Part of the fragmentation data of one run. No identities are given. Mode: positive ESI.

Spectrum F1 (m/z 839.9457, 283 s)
[216.1001,16]
[267.1364,8]
[276.1206,7]
[381.1745,17]
[440.2151,9]
[494.2591,19]
[539.2812,35]
[607.3491,7]
[706.3823,7]
[706.8815,12]
[748.4035,7]
[756.9017,15]
[757.4003,12]
[757.9161,7]
[758.4175,7]
[830.4440,8]
[838.4187,7]
[839.9467,100]

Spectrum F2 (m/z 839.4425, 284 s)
[267.1339,29]
[349.1509,23]
[381.1784,45]
[440.2158,62]
[494.2581,42]
[495.2601,21]
[511.2794,18]
[539.2822,35]
[592.8124,22]
[649.3638,22]
[703.8582,22]
[706.8906,21]
[756.9011,42]
[757.9236,19]
[830.9316,42]
[831.9204,24]
[835.7543,18]
[839.4432,100]

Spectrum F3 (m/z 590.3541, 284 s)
[120.0784,31]
[136.0725,14]
[201.1263,38]
[212.1055,38]
[228.1319,32]
[229.1191,92]
[280.1624,18]
[298.1816,25]
[325.1849,39]
[341.2168,56]
[342.2011,100]
[343.2040,24]
[440.2828,18]
[441.2680,30]
[442.2700,40]
[443.2655,18]
[492.2440,14]
[509.2710,39]

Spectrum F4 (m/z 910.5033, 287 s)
[129.1011,8]
[169.1334,59]
[197.1289,18]
[229.1538,49]
[373.1453,15]
[425.2757,68]
[426.2794,16]
[458.2434,38]
[486.2338,100]
[487.2373,37]
[583.2827,16]
[654.3591,32]
[655.3635,11]
[682.3551,81]
[683.3536,30]
[906.9458,7]
[908.9424,8]
[910.4908,7]

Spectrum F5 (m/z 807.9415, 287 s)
[84.0451,8]
[110.0739,10]
[201.0923,8]
[201.1246,12]
[217.1158,9]
[229.1519,100]
[230.1586,24]
[279.1263,9]
[328.2203,11]
[360.1503,8]
[447.0301,9]
[470.9065,9]
[644.3352,9]
[644.8281,9]
[694.3741,13]
[694.8712,9]
[751.4105,8]
[807.9338,8]

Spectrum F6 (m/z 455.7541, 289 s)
[86.1055,7]
[115.0502,7]
[120.0788,18]
[169.1310,16]
[200.9369,7]
[202.1162,10]
[229.1540,100]
[231.0709,7]
[231.1133,17]
[280.1699,7]
[288.1343,10]
[303.0738,7]
[316.1314,22]
[339.2220,7]
[373.1499,27]
[374.1639,14]
[397.7111,7]
[436.2669,7]

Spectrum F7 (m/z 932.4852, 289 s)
[152.1479,8]
[324.1232,8]
[458.1905,8]
[474.7261,8]
[516.2866,9]
[531.7700,7]
[584.3127,7]
[601.8471,8]
[653.2208,8]
[687.8666,8]
[831.1008,8]
[831.1411,9]
[889.8154,7]
[927.9501,13]
[928.4332,11]
[928.7057,7]
[930.5239,8]
[932.4907,100]

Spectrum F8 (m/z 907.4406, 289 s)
[229.1520,11]
[373.1421,4]
[425.2729,28]
[426.2776,11]
[458.2366,6]
[486.2294,15]
[583.2869,6]
[654.3621,17]
[677.8777,4]
[678.3514,4]
[682.3552,100]
[683.3636,32]
[792.6243,5]
[877.5459,5]
[904.4561,6]
[905.2366,5]
[905.9281,5]
[907.4273,21]

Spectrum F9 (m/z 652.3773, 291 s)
[212.0997,54]
[215.1369,21]
[229.1519,65]
[243.1315,40]
[246.0857,42]
[298.1731,18]
[325.1873,46]
[359.1720,78]
[425.2393,19]
[440.2899,44]
[442.2677,90]
[472.2620,75]
[509.2684,36]
[543.3230,16]
[554.3093,25]
[571.3265,100]
[572.3259,19]
[622.3622,31]

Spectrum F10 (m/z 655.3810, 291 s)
[166.0861,18]
[212.1027,28]
[229.1531,42]
[243.1327,21]
[246.0897,79]
[325.1894,31]
[341.2191,15]
[359.1749,100]
[442.2618,79]
[443.2652,36]
[458.2403,38]
[472.2559,97]
[543.3385,17]
[554.3019,21]
[571.3251,39]
[572.3254,20]
[622.3553,24]
[623.3649,19]

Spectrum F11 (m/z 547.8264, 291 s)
[155.0792,9]
[173.1293,17]
[201.1236,32]
[229.1537,100]
[230.1582,18]
[269.1848,11]
[272.1685,9]
[314.2110,8]
[383.1898,7]
[410.2709,10]
[411.2158,8]
[420.2609,6]
[428.2513,8]
[468.2325,7]
[486.2505,12]
[525.2619,7]
[541.5363,7]
[543.2905,9]

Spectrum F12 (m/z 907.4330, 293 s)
[136.0749,7]
[187.0685,6]
[246.0911,6]
[258.1089,7]
[333.1381,7]
[347.1516,6]
[348.1672,6]
[425.2697,5]
[471.2666,7]
[760.8649,6]
[769.3741,9]
[769.8838,7]
[796.3487,6]
[898.4091,7]
[904.3874,7]
[904.4616,14]
[904.9214,6]
[907.4347,100]

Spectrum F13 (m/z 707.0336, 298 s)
[86.0968,5]
[169.0963,7]
[184.0747,16]
[213.1600,9]
[229.1528,100]
[230.1580,15]
[243.1360,15]
[246.0950,11]
[261.1437,5]
[300.1359,4]
[300.1826,4]
[302.1498,5]
[345.1602,17]
[346.1629,5]
[373.1884,7]
[517.2839,5]
[540.2760,4]
[638.3486,7]

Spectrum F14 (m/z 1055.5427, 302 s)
[204.0840,10]
[545.7066,7]
[636.8392,7]
[791.1565,8]
[878.3304,7]
[905.7827,9]
[910.4538,6]
[934.8533,8]
[951.8337,6]
[975.7928,8]
[1004.0324,6]
[1017.2733,7]
[1030.5350,6]
[1049.0070,6]
[1051.7155,6]
[1053.4817,8]
[1054.0123,7]
[1055.5472,100]

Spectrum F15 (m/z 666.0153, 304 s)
[120.0811,18]
[121.0844,13]
[207.1126,100]
[208.1159,12]
[235.1082,30]
[247.1447,13]
[334.1718,14]
[371.2321,15]
[446.2675,20]
[506.2713,11]
[517.2980,16]
[540.2531,12]
[587.9833,14]
[631.0284,14]
[647.3615,11]
[659.6735,13]
[660.3527,34]
[660.8595,15]

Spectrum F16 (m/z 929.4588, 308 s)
[136.0754,9]
[173.1246,7]
[182.0783,10]
[260.1129,7]
[288.2199,10]
[345.1953,11]
[373.1971,11]
[374.1873,7]
[417.2484,11]
[418.2432,7]
[504.2357,13]
[564.3137,8]
[807.8068,7]
[860.4592,7]
[926.4178,7]
[926.9969,8]
[927.9341,7]
[929.4546,100]

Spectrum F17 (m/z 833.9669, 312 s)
[136.0723,24]
[229.1207,19]
[322.1400,28]
[390.1845,40]
[450.2324,29]
[451.2455,18]
[479.2822,17]
[485.1675,15]
[519.2173,17]
[662.3835,25]
[703.9217,17]
[747.4072,18]
[779.3687,14]
[786.3885,16]
[790.3998,17]
[804.1849,15]
[830.6334,15]
[833.9644,100]

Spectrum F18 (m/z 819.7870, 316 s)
[203.0676,31]
[300.1234,24]
[325.1866,18]
[399.1815,18]
[492.2871,17]
[557.3221,100]
[558.3243,33]
[628.3626,35]
[640.3366,15]
[738.3849,19]
[752.1094,21]
[752.4340,28]
[752.7744,16]
[753.4429,15]
[756.4161,58]
[757.4189,32]
[794.9269,15]
[819.7894,60]

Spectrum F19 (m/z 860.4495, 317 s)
[216.0978,31]
[228.1307,19]
[267.1327,41]
[381.1745,100]
[382.1779,19]
[494.2563,72]
[495.2657,28]
[557.2744,24]
[605.3218,20]
[670.3702,46]
[670.8716,20]
[727.8825,32]
[777.9123,91]
[778.4161,61]
[779.4084,20]
[851.4478,27]
[851.9383,65]
[852.4425,59]

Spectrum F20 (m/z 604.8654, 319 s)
[86.0965,11]
[129.1039,8]
[199.1467,8]
[200.1380,12]
[226.0991,8]
[228.1365,22]
[229.1541,100]
[230.1643,16]
[243.1665,10]
[357.1758,27]
[398.2291,8]
[413.2292,10]
[470.2587,11]
[483.3238,16]
[511.3239,22]
[512.2720,9]
[588.3387,9]
[602.2780,9]

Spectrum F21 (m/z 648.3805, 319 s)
[202.0859,11]
[229.1547,100]
[233.1652,8]
[288.1754,15]
[312.2111,8]
[315.1669,13]
[323.1462,9]
[342.2360,8]
[357.1789,8]
[390.1621,8]
[428.2612,8]
[470.2630,9]
[485.2713,12]
[496.3099,12]
[598.3558,15]
[604.2700,8]
[640.3626,9]
[646.8307,7]

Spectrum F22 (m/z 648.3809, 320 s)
[136.0752,8]
[171.1097,10]
[215.1329,5]
[219.1134,6]
[229.1552,100]
[230.1566,22]
[287.1721,8]
[312.1964,6]
[315.1673,9]
[357.1763,11]
[400.2638,6]
[432.7479,6]
[470.2581,6]
[485.2827,7]
[570.3704,6]
[598.3527,14]
[640.3651,10]
[645.9167,6]

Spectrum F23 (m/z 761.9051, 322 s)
[120.0822,25]
[138.0538,16]
[166.0841,18]
[184.0718,33]
[274.0921,16]
[300.1694,53]
[366.1371,18]
[373.1651,15]
[465.2503,33]
[486.2526,100]
[487.2505,18]
[520.5089,15]
[571.3237,15]
[577.5115,14]
[599.3314,56]
[758.3765,18]
[758.5640,32]
[759.5768,23]

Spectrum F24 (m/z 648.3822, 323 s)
[159.0929,4]
[172.1151,5]
[217.1347,7]
[229.1539,100]
[230.1598,11]
[287.1672,9]
[315.1692,12]
[357.1732,4]
[400.2567,8]
[428.2499,11]
[467.2571,7]
[470.2586,10]
[471.2774,4]
[485.2739,7]
[486.2670,4]
[570.3616,5]
[598.3497,13]
[640.3726,5]

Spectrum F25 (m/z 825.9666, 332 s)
[129.1003,19]
[175.1042,24]
[259.1066,13]
[344.1900,13]
[372.1870,24]
[434.2414,13]
[435.2325,18]
[485.2691,14]
[547.3186,35]
[646.3983,16]
[646.9929,11]
[674.4078,23]
[679.5999,11]
[759.4823,14]
[779.3721,22]
[819.7592,11]
[823.4389,27]
[825.9701,100]

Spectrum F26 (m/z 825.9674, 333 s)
[101.0662,13]
[184.0714,18]
[234.1227,29]
[262.1176,20]
[306.1470,32]
[390.1734,10]
[434.2427,72]
[435.2401,14]
[519.2125,24]
[539.2238,10]
[547.3240,34]
[548.3363,20]
[646.4045,14]
[759.4794,29]
[760.4821,23]
[767.9277,15]
[779.3765,23]
[825.9690,100]

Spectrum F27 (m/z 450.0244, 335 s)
[126.0579,8]
[157.1329,24]
[158.0835,12]
[159.1172,9]
[175.1476,11]
[181.0943,11]
[199.1075,23]
[201.1678,8]
[215.1787,13]
[238.1397,12]
[243.2045,9]
[264.1572,14]
[321.2516,17]
[339.2692,38]
[340.2724,15]
[414.3005,100]
[415.3050,50]
[416.3034,9]

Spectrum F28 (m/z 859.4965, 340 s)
[102.0550,7]
[341.2132,7]
[358.1722,100]
[374.9859,9]
[487.2641,8]
[520.5223,7]
[527.3168,9]
[576.3113,7]
[593.3350,7]
[599.1389,8]
[599.5350,7]
[674.0950,10]
[696.9510,6]
[782.8636,8]
[839.4124,8]
[853.1016,7]
[857.4159,8]
[859.5045,8]

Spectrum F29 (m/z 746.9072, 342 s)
[184.0750,60]
[185.0759,9]
[203.1043,13]
[258.1413,12]
[283.1257,23]
[361.2753,18]
[401.2143,8]
[604.5523,11]
[605.5507,100]
[606.5467,26]
[609.5234,9]
[680.2799,8]
[743.1872,9]
[743.4271,12]
[743.6639,12]
[743.9343,9]
[744.5876,63]
[745.3929,14]

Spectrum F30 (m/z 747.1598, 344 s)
[182.0813,22]
[184.0736,100]
[202.1075,11]
[225.1140,11]
[249.0924,11]
[258.1454,12]
[258.1642,14]
[283.1345,17]
[361.2713,19]
[603.5351,14]
[605.5488,92]
[606.5511,46]
[607.5437,19]
[715.3837,11]
[743.4327,14]
[744.5892,42]
[745.0126,15]
[745.5887,21]

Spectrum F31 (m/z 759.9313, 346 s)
[166.0838,5]
[168.0640,11]
[184.0732,100]
[185.0733,5]
[196.0680,6]
[204.0842,14]
[256.0798,6]
[264.2691,6]
[274.0936,33]
[275.0996,6]
[292.1029,19]
[366.1353,23]
[502.4972,8]
[503.4987,6]
[520.5039,17]
[521.5097,5]
[522.5256,5]
[657.2203,5]

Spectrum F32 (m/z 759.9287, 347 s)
[138.0537,4]
[166.0858,5]
[168.0630,5]
[184.0736,100]
[185.0742,12]
[197.0479,4]
[204.0874,9]
[264.2664,12]
[274.0912,26]
[275.0916,4]
[292.1038,14]
[366.1452,18]
[484.2654,6]
[503.4958,4]
[520.5067,21]
[586.7327,5]
[657.2414,4]
[688.3800,4]

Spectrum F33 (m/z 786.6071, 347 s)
[86.0946,7]
[184.0719,100]
[229.1606,9]
[243.1368,7]
[599.5185,6]
[603.5299,63]
[604.5461,9]
[605.5469,25]
[612.3577,7]
[613.3466,7]
[671.8661,7]
[723.1040,5]
[759.8954,7]
[783.0253,6]
[783.0991,6]
[784.5745,19]
[784.6547,7]
[786.5969,25]

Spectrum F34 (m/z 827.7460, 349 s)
[136.0739,60]
[166.0844,15]
[184.0721,16]
[251.1232,19]
[253.1172,100]
[408.1537,13]
[566.3142,12]
[594.3553,20]
[667.2777,22]
[667.8055,16]
[718.7079,14]
[737.4283,12]
[737.7115,29]
[752.3413,14]
[752.8406,18]
[798.4078,15]
[817.1432,13]
[825.8484,34]

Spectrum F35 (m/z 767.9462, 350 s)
[173.1241,10]
[184.0723,100]
[187.1448,38]
[215.1385,14]
[237.1225,16]
[274.0910,12]
[375.2213,12]
[393.2180,15]
[506.2990,23]
[516.2863,18]
[532.2692,10]
[579.3669,10]
[619.3906,17]
[649.8854,22]
[733.1983,11]
[762.4211,9]
[765.3894,10]
[767.9448,53]

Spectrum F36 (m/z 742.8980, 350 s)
[136.0731,10]
[158.0927,10]
[184.0727,100]
[213.1678,10]
[249.2575,8]
[366.1376,8]
[369.1725,14]
[397.7708,10]
[440.2366,8]
[544.8294,9]
[601.5165,25]
[603.5255,11]
[605.5465,95]
[678.6275,9]
[725.7853,11]
[729.6367,8]
[730.8984,8]
[740.5635,10]

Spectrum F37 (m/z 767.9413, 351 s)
[184.0719,100]
[187.1402,11]
[215.1394,15]
[238.1314,6]
[251.1203,7]
[327.2050,10]
[393.2258,8]
[403.2020,9]
[414.6737,6]
[423.2734,7]
[506.3212,8]
[579.5410,9]
[601.3091,7]
[619.3844,7]
[649.8771,10]
[650.4122,6]
[749.4841,7]
[767.9326,25]

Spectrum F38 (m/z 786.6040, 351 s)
[86.0984,4]
[184.0733,100]
[185.0746,7]
[229.1566,5]
[603.5370,31]
[604.5361,9]
[605.5421,10]
[763.2798,4]
[784.5740,8]
[786.6041,24]

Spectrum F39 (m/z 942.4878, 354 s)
[136.0747,41]
[175.1096,31]
[204.0887,78]
[217.1192,34]
[257.1270,58]
[274.0864,57]
[366.1428,71]
[520.5060,63]
[521.5109,50]
[538.5258,37]
[556.3046,37]
[657.2265,100]
[666.0585,40]
[703.3897,37]
[782.2177,29]
[814.7440,34]
[822.4710,34]
[899.4230,31]

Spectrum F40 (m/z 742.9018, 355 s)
[136.0752,10]
[184.0728,100]
[185.0747,11]
[259.1444,10]
[283.1268,9]
[364.1554,8]
[475.1946,8]
[512.4788,10]
[582.7509,7]
[601.5180,13]
[603.5186,14]
[605.5464,90]
[606.5434,13]
[634.3729,9]
[653.8914,9]
[691.7623,8]
[728.4282,7]
[738.9112,7]

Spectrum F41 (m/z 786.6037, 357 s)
[136.0737,4]
[184.0732,100]
[186.0848,6]
[603.5357,21]
[604.5405,12]
[605.5496,6]
[784.5751,9]
[786.5990,21]

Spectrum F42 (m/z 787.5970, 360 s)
[184.0737,100]
[185.0770,9]
[186.0834,4]
[603.5350,35]
[604.5403,13]
[605.5547,16]
[606.5540,4]
[784.5805,7]
[785.5929,7]
[787.6049,12]

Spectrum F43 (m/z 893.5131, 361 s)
[159.0932,5]
[229.1555,100]
[230.1579,16]
[329.1872,7]
[357.1755,6]
[456.2749,6]
[499.2817,7]
[585.3245,7]
[629.5557,7]
[630.5643,10]
[640.3506,10]
[692.3854,5]
[735.9078,6]
[792.4392,6]
[811.5055,5]
[849.4672,9]
[868.5087,13]
[869.5210,9]

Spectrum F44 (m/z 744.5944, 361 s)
[184.0732,100]
[185.0786,5]
[265.2501,5]
[605.5559,36]
[606.5541,12]
[744.6013,4]

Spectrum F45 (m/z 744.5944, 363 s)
[86.0955,6]
[184.0731,100]
[185.0750,10]
[601.5262,4]
[605.5497,50]
[606.5508,17]
[744.5865,12]

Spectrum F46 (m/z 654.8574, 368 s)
[101.0713,53]
[120.0792,67]
[121.0815,25]
[129.1046,24]
[187.1441,100]
[215.1418,45]
[216.1391,19]
[219.1164,14]
[276.1352,14]
[343.1947,41]
[437.1914,68]
[438.1924,31]
[452.2558,14]
[462.2442,17]
[559.2905,14]
[575.3341,19]
[576.3452,14]
[646.3741,15]

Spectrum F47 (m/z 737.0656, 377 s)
[184.0727,100]
[243.1059,29]
[249.1554,17]
[275.1317,17]
[277.1540,44]
[348.1929,14]
[403.1920,14]
[516.2730,15]
[518.2925,43]
[519.2917,17]
[560.8120,17]
[596.3301,15]
[631.3861,16]
[632.3865,23]
[645.3154,15]
[669.3782,19]
[726.4017,19]
[734.5761,23]

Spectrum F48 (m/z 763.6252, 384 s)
[168.0654,7]
[184.0724,100]
[185.0739,10]
[186.0789,5]
[204.0876,12]
[215.1378,5]
[274.0909,19]
[275.0930,5]
[292.1007,9]
[366.1385,16]
[437.1994,6]
[502.4928,8]
[520.5106,12]
[521.5080,7]
[577.5190,12]
[759.5732,12]
[760.5828,25]
[761.5947,20]

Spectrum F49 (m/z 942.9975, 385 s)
[203.1014,12]
[204.0862,42]
[274.0909,27]
[292.1017,49]
[338.2726,13]
[366.1417,100]
[367.1411,15]
[454.1625,13]
[520.5150,30]
[528.1899,29]
[571.2382,11]
[602.5867,11]
[612.3683,11]
[642.3337,11]
[657.2300,54]
[743.4395,10]
[844.6083,19]
[941.4832,12]

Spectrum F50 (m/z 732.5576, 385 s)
[184.0728,100]
[185.0815,11]
[318.2996,6]
[339.2897,19]
[392.2915,10]
[589.5419,5]
[590.5572,8]
[730.5817,4]
[732.5577,17]

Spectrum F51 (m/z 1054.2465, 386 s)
[341.1468,4]
[358.1718,100]
[359.1768,17]
[366.1400,7]
[471.2746,16]
[478.2777,5]
[548.2077,4]
[629.5503,5]
[877.3621,5]
[899.1285,4]
[900.1301,5]
[910.1230,5]
[912.1349,4]
[1002.5001,4]
[1011.4838,5]
[1016.9156,5]
[1032.6733,4]
[1054.2537,9]

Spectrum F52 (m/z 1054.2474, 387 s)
[358.1720,100]
[359.1723,18]
[471.2577,14]
[1054.2485,20]

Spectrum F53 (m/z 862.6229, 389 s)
[113.0675,13]
[119.0488,14]
[184.0736,47]
[237.1127,11]
[253.2686,14]
[264.2640,74]
[282.2784,14]
[437.1939,11]
[481.2351,12]
[502.5017,20]
[520.5070,100]
[521.5154,22]
[603.5320,33]
[604.5319,47]
[605.5535,67]
[781.5005,12]
[788.8809,12]
[861.1114,13]

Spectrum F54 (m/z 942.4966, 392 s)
[186.0851,12]
[204.0835,24]
[264.2664,10]
[274.0942,52]
[292.0992,51]
[366.1376,100]
[520.5038,60]
[521.5186,15]
[569.2242,15]
[604.5942,11]
[657.2318,60]
[658.2375,22]
[683.5844,18]
[727.8280,11]
[731.2632,18]
[844.6198,13]
[845.5995,10]
[851.9167,11]

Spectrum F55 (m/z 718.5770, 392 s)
[184.0727,100]
[229.1128,5]
[235.1017,5]
[268.2282,13]
[339.2847,10]
[356.2919,5]
[378.2664,5]
[467.3230,11]
[509.5155,4]

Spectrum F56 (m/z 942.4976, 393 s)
[136.0746,11]
[138.0550,11]
[168.0626,8]
[186.0765,12]
[204.0840,17]
[274.0912,22]
[292.1013,17]
[293.0992,8]
[366.1394,100]
[480.3217,10]
[520.3431,8]
[520.5060,21]
[521.5055,13]
[542.3250,9]
[569.2223,20]
[604.6093,8]
[657.2363,51]
[658.2450,10]

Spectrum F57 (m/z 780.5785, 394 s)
[184.0730,100]
[268.2838,4]
[277.2499,4]
[337.2740,11]
[361.2707,9]
[387.2896,9]
[389.3034,15]
[392.2896,4]
[597.4930,5]
[611.3652,4]
[633.3529,7]
[634.3497,4]
[637.5534,4]
[695.1773,5]
[721.4725,8]

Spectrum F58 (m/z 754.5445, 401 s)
[184.0728,100]
[260.1956,8]
[268.2234,5]
[337.2752,4]
[361.2724,30]
[362.2771,17]
[363.2841,7]
[382.2669,19]
[383.2635,4]
[392.2919,9]
[467.3560,5]
[495.3568,4]
[611.5374,6]
[754.5400,47]

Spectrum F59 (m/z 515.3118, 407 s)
[104.1080,33]
[146.9839,5]
[313.2709,9]
[459.2462,100]
[460.2491,5]
[478.3289,8]
[515.3096,10]

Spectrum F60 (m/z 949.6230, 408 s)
[104.1060,15]
[184.0744,5]
[204.0825,7]
[366.1348,4]
[459.2547,5]
[496.3387,100]
[497.3421,25]
[518.3215,49]
[519.3184,10]

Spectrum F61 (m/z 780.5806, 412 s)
[184.0727,100]
[185.0783,5]
[361.2730,11]
[362.2883,4]
[387.2849,9]
[389.3023,14]
[390.3017,5]
[597.4781,6]
[633.3491,5]
[633.8546,5]
[639.5801,5]
[721.4821,4]

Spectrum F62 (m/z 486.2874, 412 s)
[98.9840,18]
[123.1207,4]
[155.0098,13]
[173.0189,8]
[313.2725,100]
[314.2742,30]
[315.2754,4]

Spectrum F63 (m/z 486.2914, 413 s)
[98.9840,12]
[155.0086,9]
[191.0855,5]
[313.2726,100]
[314.2724,12]

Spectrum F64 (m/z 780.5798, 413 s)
[146.9796,6]
[184.0726,100]
[339.2923,4]
[340.2905,6]
[387.2842,7]
[388.2878,4]
[389.3065,13]
[390.3096,4]
[480.3057,5]
[639.5771,5]
[780.5903,5]

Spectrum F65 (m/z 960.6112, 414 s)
[339.2877,33]
[340.2921,6]
[462.2950,18]
[463.2980,5]
[480.3065,100]
[481.3095,25]
[482.3105,5]
[482.3579,28]
[483.3619,10]

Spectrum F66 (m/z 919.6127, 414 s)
[104.1052,8]
[308.2997,8]
[339.2898,71]
[340.2917,18]
[397.2681,20]
[398.2732,11]
[422.2969,19]
[438.2972,19]
[440.3142,40]
[441.3087,15]
[462.2913,10]
[463.3011,13]
[480.3076,100]
[481.3132,14]
[482.3560,61]
[483.3526,13]
[485.2815,15]
[504.3398,35]

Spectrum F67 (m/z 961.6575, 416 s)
[104.1079,6]
[184.0736,5]
[339.2888,5]
[480.3066,10]
[482.3586,38]
[483.3623,9]
[522.3541,100]
[523.3577,32]
[524.3568,5]

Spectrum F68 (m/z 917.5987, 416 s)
[104.1076,4]
[339.2875,31]
[340.2907,8]
[419.2525,4]
[438.2957,34]
[439.2991,6]
[462.2961,14]
[480.3063,70]
[481.3105,14]
[482.3589,100]
[483.3632,21]

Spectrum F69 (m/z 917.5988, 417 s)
[104.1053,10]
[184.0739,5]
[339.2881,15]
[438.2998,17]
[439.3014,5]
[462.3021,7]
[480.3426,100]
[481.3470,36]
[482.3575,60]
[483.3672,15]
[522.3499,6]
[544.3347,16]
[545.3382,4]

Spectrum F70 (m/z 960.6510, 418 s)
[104.1055,7]
[184.0727,7]
[480.3429,43]
[481.3466,11]
[482.3606,8]
[522.3527,100]
[523.3586,29]
[524.3591,6]
[544.3376,5]

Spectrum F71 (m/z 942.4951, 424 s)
[104.1077,16]
[204.0869,33]
[264.2701,15]
[274.0924,23]
[292.1010,18]
[366.1397,100]
[464.3131,15]
[480.3073,20]
[508.3715,32]
[509.3694,19]
[520.5052,34]
[521.5010,20]
[530.3547,21]
[531.3647,19]
[544.3271,15]
[569.2062,19]
[657.2313,69]
[658.2604,16]

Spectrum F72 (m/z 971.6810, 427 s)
[104.1070,6]
[264.2656,8]
[464.3113,13]
[506.3578,49]
[507.3615,13]
[508.3739,100]
[509.3755,18]
[510.3562,20]
[570.3575,4]
[628.5983,9]
[629.5963,4]
[630.6122,12]
[631.6159,5]

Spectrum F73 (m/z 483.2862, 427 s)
[120.9664,8]
[123.0456,4]
[135.1183,5]
[149.1399,5]
[176.9898,16]
[184.0709,9]
[308.2907,6]
[315.1465,5]
[339.3020,7]
[341.2982,5]
[363.2857,11]
[421.3124,5]
[424.7698,4]
[425.2336,6]
[443.2045,5]
[443.2511,100]
[459.2171,20]

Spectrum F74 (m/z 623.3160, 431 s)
[108.0885,10]
[129.1024,10]
[140.0669,10]
[207.1412,11]
[265.0100,21]
[283.0183,87]
[338.2393,9]
[341.3032,61]
[342.3141,17]
[343.3083,11]
[357.0550,16]
[443.2491,51]
[444.2592,21]
[461.2574,27]
[561.4026,10]
[561.4504,9]
[605.3147,19]
[623.3199,100]

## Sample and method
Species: Homo sapiens
Mass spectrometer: maXis
Study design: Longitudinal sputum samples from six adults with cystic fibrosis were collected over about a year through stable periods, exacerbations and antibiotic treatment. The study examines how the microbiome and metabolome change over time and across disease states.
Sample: extract: ethyl acetate and methanol; method: Bruker maXis Impact II, C18 reversed-phase LC-MS/MS; material: sputum; clinical group: cystic fibrosis
Project: Longitudinal CF Sputum Samples
